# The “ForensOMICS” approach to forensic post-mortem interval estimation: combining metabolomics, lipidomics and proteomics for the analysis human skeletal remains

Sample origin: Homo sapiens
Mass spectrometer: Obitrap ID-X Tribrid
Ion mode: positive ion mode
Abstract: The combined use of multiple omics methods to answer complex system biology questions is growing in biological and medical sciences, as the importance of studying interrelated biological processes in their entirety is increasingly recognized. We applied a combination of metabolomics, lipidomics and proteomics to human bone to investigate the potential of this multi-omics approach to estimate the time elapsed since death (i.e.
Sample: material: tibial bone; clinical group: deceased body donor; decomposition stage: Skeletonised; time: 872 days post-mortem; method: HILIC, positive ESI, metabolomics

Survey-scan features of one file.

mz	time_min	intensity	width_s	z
370.274	1.94	2.3e5	2	-
820.597	1.94	2.3e5	4	-
548.898	1.95	4.7e5	3	-
267.195	1.96	4.0e5	8	-
499.371	1.96	3.2e5	3	-
310.209	1.96	3.2e5	16	-
745.454	1.96	3.2e5	6	-
386.290	1.96	3.1e5	5	-
470.348	1.96	3.0e5	4	-
458.311	1.96	2.3e5	11	-
274.180	1.96	1.9e5	4	-
382.332	1.96	1.7e5	2	-
352.217	1.96	1.6e5	5	-
330.206	1.96	1.5e5	3	-
496.328	1.96	1.4e5	4	-
521.383	1.97	4.5e5	3	-
621.769	1.97	3.9e5	3	3
901.623	1.97	3.8e5	3	2
865.594	1.97	3.1e5	3	2
636.445	1.97	3.0e5	3	-
390.300	1.97	2.1e5	4	-
257.174	1.97	2.1e5	4	-
442.295	1.97	2.0e5	4	-
384.274	1.97	1.6e5	13	-
135.116	1.97	1.6e5	15	-
139.655	1.97	1.3e5	2	-
821.568	1.98	4.7e5	4	2
543.397	1.98	3.2e5	4	2
637.113	1.98	2.0e5	4	-
569.067	1.98	1.9e5	5	-
344.279	1.99	2.8e5	11	-
285.205	1.99	2.3e5	3	-
266.173	1.99	1.4e5	4	-
164.869	1.99	1.2e5	2	-
583.074	2.00	4.1e5	5	-
592.926	2.00	3.7e5	4	-
651.469	2.00	3.1e5	3	-
330.226	2.00	3.0e5	5	-
364.284	2.00	1.9e5	7	-
243.210	2.00	1.3e5	4	-
200.237	2.00	1.2e5	7	-
565.409	2.01	4.6e5	3	2
326.377	2.01	4.0e5	4	-
636.778	2.01	3.1e5	6	-
270.206	2.01	2.8e5	3	-
446.326	2.01	2.7e5	4	-
380.241	2.01	2.6e5	8	-
652.473	2.01	2.4e5	2	-
370.295	2.01	2.3e5	13	-
523.323	2.01	2.0e5	7	-
456.331	2.01	1.9e5	4	-
337.211	2.01	1.9e5	6	-
355.267	2.01	1.7e5	3	-
323.232	2.01	1.7e5	4	-
358.295	2.01	1.6e5	3	-
209.153	2.01	1.5e5	6	-
612.759	2.01	1.3e5	3	-
361.294	2.02	3.4e5	4	-
507.367	2.02	3.2e5	12	-
651.120	2.02	1.9e5	6	-
587.424	2.03	4.8e5	7	2
636.951	2.03	4.1e5	3	-
343.284	2.03	3.0e5	4	-
374.290	2.03	1.9e5	4	-
193.122	2.03	1.4e5	3	-
175.875	2.03	1.2e5	3	-
658.964	2.04	4.6e5	2	-
325.273	2.04	3.9e5	4	-
631.391	2.04	3.6e5	3	2
609.436	2.04	3.4e5	5	2
666.463	2.04	3.0e5	7	-
338.268	2.04	2.9e5	5	-
278.174	2.04	2.6e5	10	-
383.277	2.04	2.6e5	3	-
316.211	2.04	2.4e5	4	-
307.262	2.04	2.3e5	4	-
598.085	2.04	2.2e5	4	-
453.368	2.04	2.1e5	3	-
123.116	2.04	2.1e5	2	-
329.246	2.04	2.1e5	5	-
608.458	2.04	2.0e5	4	-
314.232	2.05	4.8e5	5	-
717.007	2.05	4.1e5	4	2
920.555	2.05	3.6e5	5	1
306.242	2.05	2.4e5	4	-
412.305	2.05	2.3e5	3	-
465.320	2.05	1.6e5	5	-
964.583	2.06	4.7e5	3	1
631.449	2.06	4.6e5	4	2
410.256	2.06	3.0e5	11	-
196.141	2.06	1.8e5	5	-
476.246	2.06	1.7e5	3	-
366.263	2.06	1.5e5	3	-
480.332	2.06	1.1e5	5	-
643.477	2.06	3.6e5	10	-
739.019	2.06	3.3e5	3	-
330.206	2.06	2.3e5	2	-
163.148	2.06	1.6e5	3	-
653.405	2.07	2.8e5	3	-
425.337	2.08	4.8e5	3	-
259.190	2.08	4.6e5	3	-
323.257	2.08	3.2e5	8	-
350.232	2.08	3.1e5	8	-
320.185	2.08	2.8e5	5	-
381.263	2.08	2.8e5	16	-
221.153	2.08	2.7e5	8	-
369.226	2.08	2.6e5	6	-
513.366	2.08	2.5e5	4	-
370.205	2.08	2.3e5	3	-
369.204	2.08	1.8e5	5	-
412.269	2.08	1.5e5	5	-
329.004	2.08	1.3e5	9	-
665.458	2.09	4.8e5	6	-
697.431	2.09	4.7e5	3	-
640.389	2.09	4.0e5	2	-
338.232	2.09	3.9e5	7	-
586.446	2.09	2.8e5	7	-
435.285	2.09	2.6e5	3	-
321.217	2.09	2.4e5	5	-
347.225	2.09	2.4e5	3	-
702.989	2.09	2.0e5	4	-
371.243	2.09	1.9e5	5	-
264.159	2.09	1.8e5	6	-
762.538	2.09	1.7e5	2	-
320.221	2.09	1.6e5	6	-
421.256	2.09	1.6e5	5	-
395.241	2.09	1.4e5	3	-
279.156	2.09	1.4e5	3	-
181.158	2.09	1.4e5	3	-
584.435	2.09	1.3e5	3	-
257.174	2.10	4.5e5	4	-
375.216	2.10	1.4e5	10	-
506.384	2.10	1.2e5	4	-
282.206	2.11	4.6e5	6	-
376.306	2.11	4.4e5	7	-
280.190	2.11	4.1e5	6	-
543.384	2.11	3.8e5	3	-
339.227	2.11	3.5e5	4	-
324.253	2.11	3.4e5	5	-
165.127	2.11	3.1e5	5	-
684.415	2.11	2.9e5	2	-
476.246	2.11	2.2e5	5	-
262.179	2.11	2.1e5	3	-
147.116	2.11	1.6e5	3	-
265.179	2.11	1.4e5	13	-
378.263	2.11	1.4e5	7	-
183.137	2.11	1.3e5	11	-
235.168	2.11	1.2e5	8	-
344.229	2.11	1.1e5	5	-
343.227	2.12	2.8e5	8	-
448.305	2.12	2.7e5	3	-
680.478	2.12	1.8e5	9	-
741.514	2.13	3.8e5	2	2
728.442	2.13	3.2e5	3	-
437.337	2.14	4.7e5	4	-
371.220	2.14	4.6e5	3	-
464.336	2.14	3.6e5	4	-
401.289	2.14	3.6e5	9	-
685.483	2.14	3.1e5	13	-
400.269	2.14	2.9e5	3	-
252.159	2.14	2.8e5	6	-
198.148	2.14	2.8e5	7	-
237.168	2.14	2.7e5	8	-
338.195	2.14	2.4e5	6	-
284.185	2.14	2.4e5	8	-
500.378	2.14	2.4e5	5	-
372.274	2.15	3.9e5	10	-
123.116	2.15	3.5e5	3	-
332.221	2.15	3.4e5	6	-
411.321	2.15	3.1e5	3	-
141.127	2.15	2.9e5	3	-
374.290	2.15	2.8e5	5	-
334.237	2.15	2.3e5	9	-
763.527	2.15	1.9e5	4	-
179.143	2.16	4.4e5	6	-
330.227	2.16	3.8e5	5	-
343.211	2.16	3.8e5	5	-
223.169	2.16	3.7e5	12	-
482.347	2.16	3.4e5	16	-
533.374	2.16	3.3e5	4	-
623.386	2.16	3.2e5	4	2
412.269	2.16	3.0e5	3	-
364.211	2.16	3.0e5	12	-
364.247	2.16	2.7e5	2	-
845.588	2.16	2.6e5	5	-
640.477	2.16	2.5e5	10	-
562.723	2.16	2.4e5	5	-
302.219	2.16	2.4e5	5	-
416.300	2.16	2.4e5	5	-
161.132	2.16	2.4e5	6	-
135.116	2.16	1.7e5	6	-
359.223	2.17	2.9e5	6	-
286.201	2.17	2.8e5	6	-
645.900	2.17	1.9e5	3	-
396.311	2.17	1.8e5	4	-
366.227	2.17	1.7e5	8	-
686.489	2.17	1.5e5	4	-
304.190	2.17	1.3e5	5	-
255.158	2.18	3.8e5	5	-
237.148	2.18	2.7e5	10	-
268.190	2.18	2.2e5	6	-
301.200	2.18	2.1e5	4	-
209.153	2.18	1.8e5	5	-
288.216	2.18	1.7e5	4	-
273.169	2.18	1.4e5	3	-
238.143	2.18	1.3e5	6	-
211.132	2.19	4.8e5	7	-
202.143	2.19	3.8e5	5	-
288.195	2.19	3.4e5	2	-
317.210	2.19	3.1e5	8	-
149.132	2.19	3.1e5	13	-
170.117	2.19	2.7e5	4	-
349.199	2.19	2.7e5	5	-
177.127	2.19	2.5e5	10	-
310.209	2.19	2.3e5	12	-
159.116	2.19	2.2e5	6	-
318.227	2.19	2.1e5	3	-
193.122	2.19	1.5e5	3	-
394.295	2.19	1.4e5	7	-
310.200	2.19	1.3e5	6	-
299.200	2.19	1.2e5	3	-
224.127	2.20	4.8e5	3	-
377.232	2.20	3.4e5	6	-
267.195	2.20	3.4e5	6	-
325.199	2.20	3.3e5	5	-
284.221	2.20	2.9e5	3	-
569.736	2.20	2.8e5	5	-
240.159	2.20	2.6e5	5	-
362.305	2.20	2.5e5	3	-
254.174	2.20	2.5e5	8	-
867.600	2.20	2.4e5	6	-
259.205	2.20	2.2e5	14	-
667.914	2.20	2.2e5	2	-
461.290	2.20	2.2e5	2	-
151.111	2.20	2.1e5	5	-
171.101	2.20	1.9e5	4	-
807.552	2.20	1.8e5	6	-
374.254	2.20	1.7e5	3	-
397.257	2.20	1.7e5	5	-
285.205	2.21	3.7e5	7	-
209.137	2.21	2.4e5	3	-
616.093	2.21	2.0e5	3	-
382.222	2.21	1.6e5	6	-
372.238	2.21	1.2e5	5	-
258.169	2.22	4.8e5	5	-
173.458	2.22	4.7e5	3	-
601.417	2.22	3.5e5	2	3
303.216	2.22	3.3e5	5	-
283.190	2.22	2.8e5	13	-
316.211	2.22	2.8e5	5	-
483.303	2.22	2.7e5	3	-
375.274	2.22	2.6e5	4	-
190.143	2.22	2.4e5	3	-
156.101	2.22	2.3e5	2	-
305.211	2.22	2.0e5	4	-
137.096	2.22	1.9e5	4	-
681.452	2.22	1.7e5	2	-
365.194	2.22	1.6e5	6	-
174.112	2.22	1.4e5	3	-
329.004	2.22	1.3e5	13	-
396.235	2.23	4.5e5	6	-
379.249	2.23	4.2e5	6	-
363.219	2.23	2.9e5	6	-
433.281	2.23	2.1e5	6	-
253.179	2.23	1.4e5	6	-
623.107	2.23	4.2e5	6	-
395.241	2.25	4.5e5	9	-
505.316	2.25	4.3e5	3	2
278.174	2.25	3.9e5	5	-
424.267	2.25	3.7e5	4	-
390.285	2.25	3.4e5	6	-
373.258	2.25	3.0e5	7	-
969.669	2.25	2.9e5	2	-
379.296	2.25	2.9e5	3	-
223.153	2.25	2.8e5	5	-
710.998	2.25	2.8e5	3	-
732.509	2.25	2.8e5	4	-
242.284	2.25	2.7e5	2	-
613.763	2.25	2.5e5	5	-
323.183	2.25	2.4e5	6	-
542.419	2.25	2.3e5	3	-
396.274	2.25	2.2e5	4	-
734.520	2.25	2.1e5	9	-
688.482	2.25	2.0e5	5	-
689.426	2.25	1.7e5	5	-
384.274	2.25	1.7e5	4	-
376.248	2.25	1.6e5	2	-
419.241	2.25	1.5e5	9	-
417.225	2.25	1.5e5	6	-
397.306	2.25	1.4e5	2	-
711.439	2.25	1.4e5	4	-
395.290	2.25	1.3e5	6	-
394.258	2.25	1.2e5	5	-
574.065	2.25	1.1e5	5	-
829.567	2.25	9.7e4	5	-
281.174	2.25	9.7e4	4	-
665.920	2.25	9.6e4	4	-
380.254	2.25	8.3e4	3	-
433.306	2.27	7.7e4	7	-
419.315	2.27	7.4e4	21	-
228.159	2.28	3.5e5	4	-
388.269	2.28	3.4e5	6	-
210.148	2.28	1.8e5	6	-
269.210	2.28	1.6e5	8	-
222.112	2.28	1.6e5	4	-
491.875	2.28	1.5e5	4	-
606.751	2.28	1.4e5	5	-
435.322	2.28	1.2e5	5	-
346.277	2.28	1.1e5	8	-
251.184	2.28	7.6e4	4	-
652.457	2.29	3.6e5	7	-
589.464	2.29	2.8e5	5	-
590.476	2.29	1.6e5	5	-
270.169	2.29	1.1e5	5	-
134.063	2.29	7.1e4	3	-
574.480	2.30	3.5e5	5	1
527.329	2.30	2.6e5	5	-
410.363	2.30	2.0e5	9	-
733.011	2.30	1.7e5	4	-
755.024	2.30	1.5e5	7	-
402.270	2.30	1.5e5	3	-
378.300	2.30	1.4e5	8	-
516.404	2.30	1.3e5	4	-
282.110	2.30	1.2e5	5	-
424.378	2.30	1.0e5	5	-
645.778	2.30	1.0e5	6	-
733.452	2.30	9.9e4	3	-
306.242	2.30	7.0e4	2	-
181.122	2.31	3.6e5	5	-
412.378	2.31	1.9e5	3	-
292.227	2.31	1.6e5	4	-
446.295	2.31	1.4e5	4	-
251.200	2.31	1.2e5	12	-
210.112	2.31	8.1e4	2	-
153.127	2.31	7.9e4	3	-
268.154	2.31	7.1e4	3	-
289.212	2.31	6.8e4	3	-
228.268	2.32	2.6e5	4	-
163.111	2.32	2.3e5	5	-
409.220	2.32	8.5e4	6	-
258.279	2.33	2.2e5	3	-
146.117	2.33	1.2e5	5	-
203.110	2.33	9.9e4	3	-
346.201	2.33	6.9e4	5	-
365.280	2.34	4.0e5	4	1
549.342	2.34	2.3e5	6	2
412.306	2.34	2.1e5	7	-
776.535	2.34	2.1e5	4	-
448.342	2.34	2.0e5	5	-
599.379	2.34	1.4e5	5	-
334.237	2.34	1.4e5	3	-
251.164	2.34	1.1e5	7	-
267.120	2.34	9.6e4	5	-
483.878	2.34	8.3e4	7	-
290.211	2.34	7.8e4	3	-
369.275	2.34	6.8e4	3	-
302.196	2.34	6.5e4	3	-
358.222	2.34	6.2e4	3	-
642.779	2.36	4.4e5	5	-
358.258	2.36	3.1e5	7	-
643.113	2.36	1.8e5	8	-
734.019	2.37	4.0e5	10	-
194.117	2.37	3.9e5	6	-
173.458	2.37	3.5e5	3	-
800.056	2.37	3.4e5	3	-
904.691	2.37	2.8e5	8	-
571.355	2.37	2.7e5	5	2
668.480	2.37	2.6e5	4	-
860.665	2.37	2.4e5	3	-
322.201	2.37	2.3e5	12	-
494.811	2.37	2.3e5	5	-
948.717	2.37	2.3e5	13	-
992.743	2.37	2.2e5	3	1
820.561	2.37	2.2e5	2	-
505.890	2.37	2.1e5	17	-
620.451	2.37	2.1e5	3	-
580.429	2.37	2.0e5	3	-
364.284	2.37	1.9e5	4	-
546.450	2.37	1.7e5	7	-
876.659	2.37	1.7e5	9	-
288.195	2.37	1.7e5	4	-
616.959	2.37	1.6e5	5	-
303.231	2.37	1.5e5	7	-
798.548	2.37	1.5e5	3	2
753.972	2.37	1.5e5	11	-
508.659	2.37	1.5e5	10	-
964.711	2.37	1.5e5	4	-
321.242	2.37	1.4e5	4	-
991.683	2.37	1.4e5	8	-
696.436	2.37	1.3e5	11	-
817.642	2.37	1.3e5	14	-
775.483	2.37	1.3e5	7	2
705.011	2.37	1.2e5	4	-
523.335	2.37	1.2e5	13	-
400.378	2.37	1.2e5	3	-
682.997	2.37	1.2e5	10	-
219.137	2.37	1.2e5	10	-
640.535	2.37	1.1e5	14	-
749.037	2.37	1.1e5	15	-
663.452	2.37	1.1e5	12	-
